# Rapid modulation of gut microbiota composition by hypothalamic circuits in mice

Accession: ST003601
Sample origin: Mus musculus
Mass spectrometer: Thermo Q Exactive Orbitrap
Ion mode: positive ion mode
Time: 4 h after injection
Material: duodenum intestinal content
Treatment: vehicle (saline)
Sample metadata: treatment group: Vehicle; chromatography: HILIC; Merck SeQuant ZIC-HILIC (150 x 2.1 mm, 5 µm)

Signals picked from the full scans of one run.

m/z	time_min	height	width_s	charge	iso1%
185.1285	2.07	3.4e5	13	-	-
342.2019	2.07	2.8e5	16	-	-
816.6553	2.07	2.6e5	13	-	-
296.1602	2.07	2.3e5	10	-	-
483.3427	2.07	2.2e5	10	-	-
157.0972	2.07	2.2e5	16	-	-
159.1128	2.07	1.7e5	13	-	-
224.1279	2.07	1.6e5	13	-	-
472.2223	2.07	1.6e5	16	-	-
152.0648	2.07	1.4e5	88	-	-
334.1428	2.07	1.2e5	36	-	-
159.0764	2.07	1.1e5	10	-	-
455.2859	2.07	1.0e5	10	-	-
832.6868	2.07	9.0e4	20	-	-
162.1125	2.07	8.3e4	19	-	-
81.0252	2.07	4.5e4	68	-	-
444.2449	2.12	1.1e6	13	1	20
164.0739	2.12	7.5e5	13	-	-
183.1128	2.12	6.8e5	13	-	-
551.2858	2.12	5.1e5	13	-	-
431.2496	2.12	4.5e5	13	-	-
461.2715	2.12	4.1e5	13	-	-
669.4144	2.12	4.0e5	16	1	38
466.3161	2.12	2.8e5	13	-	-
182.1176	2.12	2.4e5	16	-	-
818.6707	2.12	2.3e5	20	1	52
141.0038	2.12	2.3e5	13	-	-
229.1546	2.12	1.8e5	16	-	-
167.0736	2.12	1.6e5	20	-	-
83.0812	2.12	1.4e5	29	-	-
174.1026	2.12	1.0e5	13	-	-
427.2550	2.12	5.1e4	46	-	-
408.2928	2.18	5.0e5	13	1	25
884.5436	2.18	4.1e5	13	1	60
139.1118	2.18	3.1e5	13	-	-
762.6085	2.18	2.2e5	10	-	-
790.6399	2.18	1.9e5	13	1	44
520.3334	2.18	1.7e5	16	-	-
263.1060	2.18	7.9e4	26	-	-
615.3171	2.18	7.9e4	13	-	-
274.1395	2.23	1.5e6	13	-	-
144.9822	2.23	1.5e6	17	-	-
389.1850	2.23	3.7e5	10	-	-
474.2381	2.23	3.4e5	13	1	19
148.0968	2.23	3.0e5	16	-	-
571.4289	2.23	2.1e5	13	2	65
447.2599	2.23	2.1e5	10	-	-
526.3234	2.23	1.8e5	13	-	-
261.1268	2.23	1.2e5	16	-	-
351.0166	2.23	9.9e4	13	-	-
473.2602	2.23	7.0e4	23	-	-
141.1022	2.29	7.4e5	13	-	-
332.1813	2.29	4.6e5	16	-	-
226.1185	2.29	3.5e5	13	-	-
456.2812	2.29	2.8e5	13	-	-
329.1526	2.29	1.9e5	13	-	-
250.0934	2.29	1.3e5	20	-	-
204.0867	2.29	1.3e5	13	-	-
581.3655	2.34	7.7e5	17	1	28
836.5433	2.34	7.6e5	16	1	58
261.1443	2.34	5.7e5	10	-	-
145.0972	2.34	2.4e5	13	-	-
282.1193	2.34	2.0e5	16	-	-
175.1481	2.34	1.7e5	13	-	-
468.2818	2.34	1.5e5	13	-	-
126.0914	2.34	1.1e5	16	-	-
708.4653	2.34	6.8e4	20	-	-
181.1335	2.34	4.7e4	36	-	-
385.2724	2.34	3.8e4	20	-	-
277.0850	2.34	3.7e4	20	-	-
251.1388	2.34	3.6e4	20	-	-
281.1493	2.34	3.4e4	26	-	-
83.0701	2.34	3.1e4	26	-	-
248.1140	2.40	5.0e5	13	-	-
272.1602	2.40	2.9e5	20	-	-
176.0917	2.40	2.2e5	13	-	-
162.0760	2.40	1.7e5	10	-	-
228.1341	2.40	1.3e5	13	-	-
482.3293	2.40	1.0e5	16	-	-
484.2764	2.40	7.7e4	13	-	-
195.0765	2.40	7.6e4	20	-	-
812.5433	2.40	7.5e4	13	-	-
132.0768	2.40	3.0e4	52	-	-
399.2598	2.45	1.0e6	13	1	23
258.1447	2.45	6.9e5	16	1	9
180.0879	2.45	6.5e5	13	-	-
357.2129	2.45	6.4e5	16	1	16
161.0920	2.45	5.1e5	13	-	-
359.1920	2.45	4.4e5	13	-	-
486.2921	2.45	3.2e5	13	-	-
376.2184	2.45	1.3e5	10	-	-
230.1021	2.45	7.8e4	23	-	-
497.3153	2.45	4.8e4	16	-	-
73.0842	2.45	3.7e4	33	-	-
130.1590	2.51	1.4e6	39	-	-
144.9821	2.51	1.3e6	33	-	-
100.0757	2.51	1.2e6	95	-	-
123.0854	2.51	1.0e6	10	-	-
74.0965	2.51	8.8e5	128	-	-
256.1289	2.51	5.2e5	13	-	-
544.3129	2.51	2.7e5	23	1	28
593.4419	2.51	2.3e5	13	2	69
206.1023	2.51	2.1e5	13	-	-
185.0920	2.51	1.9e5	16	-	-
540.3384	2.51	1.7e5	16	-	-
480.2774	2.51	1.6e5	33	1	30
613.3910	2.51	1.5e5	13	-	-
564.3582	2.51	1.2e5	16	-	-
232.1290	2.51	1.0e5	20	-	-
134.0712	2.51	8.2e4	10	-	-
200.0917	2.51	7.4e4	20	-	-
579.4261	2.51	6.5e4	13	-	-
383.2285	2.51	5.0e4	33	-	-
208.0966	2.51	3.7e4	30	-	-
89.0709	2.51	3.6e4	72	-	-
251.1851	2.51	3.3e4	36	-	-
165.1023	2.51	3.2e4	82	-	-
529.2940	2.56	7.9e5	16	1	31
147.0764	2.56	2.5e5	13	-	-
144.0655	2.56	2.0e5	20	-	-
133.0760	2.56	1.3e5	16	-	-
284.1602	2.56	9.5e4	20	-	-
573.3566	2.56	8.4e4	16	-	-
106.0523	2.56	7.6e4	46	-	-
198.0760	2.56	7.2e4	10	-	-
512.2679	2.56	6.8e4	16	-	-
457.2654	2.56	5.2e4	16	-	-
116.1070	2.56	3.7e4	62	-	-
107.0604	2.56	3.6e4	98	-	-
97.0396	2.56	3.3e4	33	-	-
403.2183	2.62	1.3e6	13	1	19
371.2285	2.62	5.7e5	20	1	18
321.1112	2.62	5.1e5	13	-	-
788.5429	2.62	5.0e5	16	1	37
127.0389	2.62	2.5e5	13	-	-
292.1210	2.62	2.3e5	13	-	-
276.1010	2.62	2.3e5	10	-	-
226.1436	2.62	2.2e5	16	-	-
431.2496	2.62	2.2e5	13	-	-
255.1336	2.62	2.1e5	13	-	-
249.0902	2.62	2.0e5	10	-	-
790.5577	2.62	1.9e5	16	1	41
207.0570	2.62	1.8e5	10	-	-
484.3132	2.62	1.8e5	16	1	25
461.2601	2.62	1.8e5	13	-	-
118.0685	2.62	1.7e5	16	-	-
401.2392	2.62	1.5e5	16	-	-
303.1547	2.62	1.4e5	13	-	-
247.1110	2.62	1.0e5	16	-	-
385.2080	2.62	9.2e4	13	-	-
318.1656	2.62	9.0e4	23	-	-
512.3432	2.62	9.0e4	13	-	-
146.0270	2.62	8.6e4	46	-	-
337.2726	2.62	7.9e4	30	-	-
375.1694	2.62	7.3e4	10	-	-
742.5370	2.62	6.7e4	13	-	-
204.1230	2.62	4.9e4	36	-	-
95.0635	2.62	4.8e4	85	-	-
83.0473	2.62	4.1e4	39	-	-
209.1383	2.62	3.7e4	59	-	-
189.0804	2.62	3.6e4	23	-	-
141.0658	2.62	3.6e4	75	-	-
199.1805	2.62	3.5e4	66	-	-
176.1135	2.62	3.2e4	39	-	-
500.3081	2.67	4.0e5	13	-	-
513.2988	2.67	3.7e5	23	1	26
189.0869	2.67	3.6e5	13	-	-
139.0502	2.67	3.3e5	13	-	-
276.1261	2.67	2.7e5	13	-	-
150.0774	2.67	2.7e5	16	-	-
81.0464	2.67	2.5e5	29	-	-
309.0747	2.67	2.2e5	16	-	-
173.0849	2.67	2.0e5	13	-	-
168.0655	2.67	1.9e5	16	-	-
300.1915	2.67	1.9e5	23	-	-
292.0482	2.67	1.3e5	16	-	-
442.2654	2.67	1.0e5	30	-	-
114.0550	2.67	1.0e5	16	-	-
666.3841	2.67	8.4e4	16	-	-
153.0579	2.67	7.9e4	13	-	-
340.2587	2.67	7.4e4	13	-	-
312.2893	2.67	2.8e4	36	-	-
510.3283	2.72	6.1e5	26	1	33
494.3109	2.72	2.7e5	16	-	-
430.2949	2.72	1.7e5	16	-	-
448.3052	2.72	1.6e5	10	-	-
205.0641	2.72	1.5e5	16	-	-
367.1527	2.72	1.3e5	13	-	-
282.0826	2.72	7.6e4	23	-	-
294.0825	2.72	4.1e4	13	-	-
245.0952	2.78	1.1e6	16	1	10
331.2046	2.78	1.0e6	13	1	16
416.2135	2.78	8.6e5	13	1	22
152.0541	2.78	3.6e5	16	-	-
433.2404	2.78	3.4e5	13	-	-
171.0762	2.78	2.3e5	13	-	-
171.1126	2.78	2.0e5	16	-	-
273.1442	2.78	1.7e5	13	-	-
498.3241	2.78	1.4e5	20	-	-
316.1862	2.78	1.3e5	20	-	-
159.0764	2.78	1.2e5	13	-	-
335.2116	2.78	1.2e5	10	-	-
718.5372	2.78	1.2e5	16	1	35
360.1759	2.78	1.1e5	13	-	-
608.3846	2.78	9.5e4	20	-	-
746.5694	2.78	5.3e4	20	-	-
369.2130	2.78	4.8e4	23	-	-
494.2566	2.78	4.6e4	23	-	-
526.3227	2.78	4.1e4	20	-	-
460.2222	2.78	3.8e4	13	-	-
269.1072	2.78	3.5e4	36	-	-
184.0604	2.83	8.4e5	20	1	9
189.1233	2.83	4.4e5	16	-	-
163.0569	2.83	3.5e5	10	-	-
201.1232	2.83	3.3e5	13	-	-
228.0864	2.83	2.9e5	13	-	-
175.1076	2.83	2.5e5	16	-	-
181.0970	2.83	2.0e5	16	-	-
199.1077	2.83	1.7e5	16	-	-
615.4551	2.83	1.5e5	16	2	66
470.2605	2.83	1.4e5	16	-	-
229.1181	2.83	1.4e5	23	-	-
309.2250	2.83	1.2e5	13	-	-
294.2059	2.83	1.1e5	13	-	-
518.2814	2.83	1.0e5	10	-	-
627.3684	2.83	9.5e4	10	-	-
166.0499	2.83	7.8e4	16	-	-
122.0600	2.83	6.1e4	52	-	-
194.0847	2.83	5.2e4	20	-	-
95.0572	2.83	4.5e4	52	-	-
81.0253	2.83	4.3e4	39	-	-
85.0606	2.83	3.8e4	72	-	-
482.2939	2.89	1.2e6	20	1	27
325.2117	2.89	1.0e6	13	1	18
290.1165	2.89	8.6e5	13	-	-
145.0317	2.89	3.8e5	13	-	-
330.2019	2.89	3.4e5	16	-	-
327.1005	2.89	3.0e5	26	1	15
661.3551	2.89	2.9e5	10	-	-
83.0398	2.89	2.1e5	85	-	-
114.0372	2.89	1.4e5	10	-	-
116.0528	2.89	1.2e5	13	-	-
122.0270	2.89	9.0e4	16	-	-
182.9851	2.89	8.3e4	88	-	-
72.0444	2.89	4.8e4	16	-	-
388.2068	2.89	2.9e4	13	-	-
500.2487	2.94	1.5e6	13	1	26
118.0862	2.94	1.2e6	13	-	-
382.4402	2.94	9.3e5	13	1	27
203.1025	2.94	2.8e5	16	-	-
675.3340	2.94	2.2e5	13	1	38
165.0620	2.94	2.1e5	13	-	-
326.1342	2.94	1.6e5	13	-	-
468.2814	2.94	1.2e5	16	-	-
490.2330	2.94	8.9e4	13	-	-
162.0686	2.94	8.5e4	13	-	-
601.4395	2.94	8.2e4	16	-	-
131.0815	2.94	6.6e4	36	-	-
226.1072	2.94	6.4e4	29	-	-
162.1151	2.94	6.0e4	13	-	-
599.3758	2.94	4.9e4	23	-	-
195.0876	2.94	4.6e4	26	-	-
528.3174	2.94	4.2e4	20	-	-
299.2074	2.94	3.6e4	20	-	-
128.1434	2.94	3.2e4	26	-	-
215.1025	3.00	7.5e5	13	-	-
120.0655	3.00	6.7e5	13	-	-
272.1602	3.00	5.8e5	16	1	13
147.0763	3.00	5.4e5	10	-	-
210.1487	3.00	5.0e5	13	-	-
243.1337	3.00	2.3e5	26	-	-
371.1920	3.00	1.8e5	16	-	-
264.0534	3.00	1.8e5	16	-	-
343.1971	3.00	1.4e5	33	-	-
108.0808	3.00	7.9e4	26	-	-
84.0662	3.00	6.9e4	20	-	-
281.0797	3.00	6.1e4	13	-	-
317.1890	3.00	6.0e4	13	-	-
167.0895	3.00	5.3e4	39	-	-
444.2444	3.00	4.7e4	13	-	-
282.2787	3.00	3.9e4	39	-	-
71.0604	3.00	3.8e4	56	-	-
150.1277	3.00	3.2e4	26	-	-
149.0709	3.05	4.2e5	13	-	-
392.1480	3.05	1.4e5	13	-	-
433.1342	3.05	1.3e5	13	-	-
208.0603	3.05	1.3e5	16	-	-
154.0863	3.05	1.1e5	26	-	-
375.1295	3.05	9.2e4	16	-	-
81.0480	3.05	5.3e4	26	-	-
86.0235	3.05	4.2e4	72	-	-
360.3618	3.11	7.0e5	13	-	-
642.3273	3.11	2.3e5	20	1	38
286.1759	3.11	1.9e5	20	-	-
83.0407	3.11	1.6e5	19	-	-
406.2067	3.11	8.6e4	13	-	-
222.0795	3.11	4.9e4	32	-	-
514.2831	3.16	1.3e6	23	1	28
137.0457	3.16	1.3e6	16	1	7
83.0627	3.16	9.9e5	33	-	-
496.2722	3.16	8.8e5	23	1	30
308.2214	3.16	7.7e5	13	1	17
84.0574	3.16	7.6e5	33	-	-
102.0913	3.16	7.5e5	23	-	-
283.1033	3.16	7.5e5	13	-	-
83.0631	3.16	6.2e5	16	-	-
143.0815	3.16	4.3e5	16	-	-
60.0447	3.16	3.8e5	10	-	-
83.0637	3.16	3.1e5	10	-	-
83.0807	3.16	2.5e5	36	-	-
83.0645	3.16	1.9e5	10	-	-
101.0709	3.16	1.3e5	23	-	-
162.1277	3.16	1.2e5	13	-	-
373.2080	3.16	7.6e4	20	-	-
472.2761	3.16	7.3e4	10	-	-
382.2579	3.16	7.0e4	13	-	-
652.4100	3.16	6.8e4	13	-	-
145.1083	3.16	6.7e4	59	-	-
366.1652	3.16	6.5e4	13	-	-
159.1240	3.16	6.2e4	52	-	-
93.0448	3.16	5.6e4	95	-	-
330.2997	3.16	5.5e4	20	-	-
68.0496	3.16	5.2e4	26	-	-
110.0545	3.16	5.1e4	49	-	-
112.0869	3.16	4.8e4	59	-	-
117.1022	3.16	3.8e4	33	-	-
849.3695	3.16	3.5e4	13	-	-
176.1136	3.16	3.3e4	196	-	-
496.3087	3.21	5.1e5	16	1	24
371.2285	3.21	4.8e5	23	1	22
375.1868	3.21	3.1e5	16	-	-
288.1550	3.21	1.7e5	16	-	-
212.1392	3.21	1.7e5	32	-	-
245.1130	3.21	1.6e5	13	-	-
164.0737	3.21	1.4e5	10	-	-
335.0216	3.21	1.2e5	13	-	-
303.1712	3.21	7.0e4	16	-	-
106.0523	3.21	6.3e4	23	-	-
537.2988	3.21	6.1e4	16	-	-
637.4684	3.27	1.2e5	19	2	74
100.0392	3.27	9.9e4	55	-	-
180.0879	3.27	8.5e4	19	-	-
230.1022	3.27	5.6e4	29	-	-
355.3396	3.27	3.3e4	29	-	-
515.3149	3.32	1.3e6	16	1	28
100.0757	3.32	1.1e6	39	-	-
103.0695	3.32	9.2e5	16	-	-
72.0808	3.32	6.7e5	88	1	5
527.3690	3.32	5.3e5	16	1	29
103.0632	3.32	4.5e5	13	-	-
510.3437	3.32	4.2e5	13	1	37
560.3364	3.32	3.3e5	13	1	36
304.1510	3.32	2.8e5	19	-	-
480.2778	3.32	2.6e5	16	1	26
240.0686	3.32	2.5e5	13	-	-
529.2946	3.32	2.4e5	16	-	-
558.3205	3.32	2.0e5	9	-	-
300.1915	3.32	1.7e5	13	-	-
368.4246	3.32	1.0e5	13	-	-
440.2483	3.32	9.4e4	13	-	-
517.2934	3.32	8.2e4	13	-	-
286.1394	3.32	7.5e4	36	-	-
547.3046	3.32	6.9e4	13	-	-
78.0662	3.32	6.7e4	13	-	-
162.0757	3.32	6.5e4	32	-	-
521.5116	3.32	4.6e4	183	-	-
242.1385	3.32	4.1e4	16	-	-
298.3465	3.37	5.7e5	13	-	-
361.1534	3.37	2.4e5	16	-	-
184.0604	3.37	2.3e5	26	-	-
407.2388	3.37	1.5e5	13	-	-
152.0705	3.37	1.3e5	16	-	-
201.0869	3.37	8.8e4	13	-	-
252.1590	3.37	8.8e4	13	-	-
318.2788	3.37	8.1e4	13	-	-
198.1238	3.37	7.9e4	23	-	-
623.4526	3.37	5.8e4	26	-	-
105.0739	3.37	3.0e4	19	-	-
170.1175	3.43	1.4e6	19	1	9
224.0836	3.43	1.1e6	19	-	-
320.1272	3.43	4.2e5	13	-	-
209.1284	3.43	3.9e5	16	-	-
226.0806	3.43	3.8e5	10	-	-
486.2332	3.43	3.4e5	16	-	-
168.0655	3.43	3.0e5	42	-	-
714.5066	3.43	2.5e5	29	1	38
227.1024	3.43	2.3e5	46	-	-
357.2128	3.43	1.6e5	42	-	-
207.0570	3.43	1.5e5	13	-	-
442.3678	3.43	1.5e5	10	-	-
742.5375	3.43	1.5e5	32	1	42
350.1628	3.43	1.4e5	13	-	-
280.1904	3.43	1.1e5	19	-	-
226.1589	3.43	9.8e4	23	-	-
130.0611	3.43	8.3e4	16	-	-
401.2028	3.43	8.2e4	19	-	-
150.0550	3.43	7.9e4	42	-	-
357.1765	3.43	6.9e4	16	-	-
540.3344	3.43	5.3e4	16	-	-
147.0916	3.43	5.0e4	42	-	-
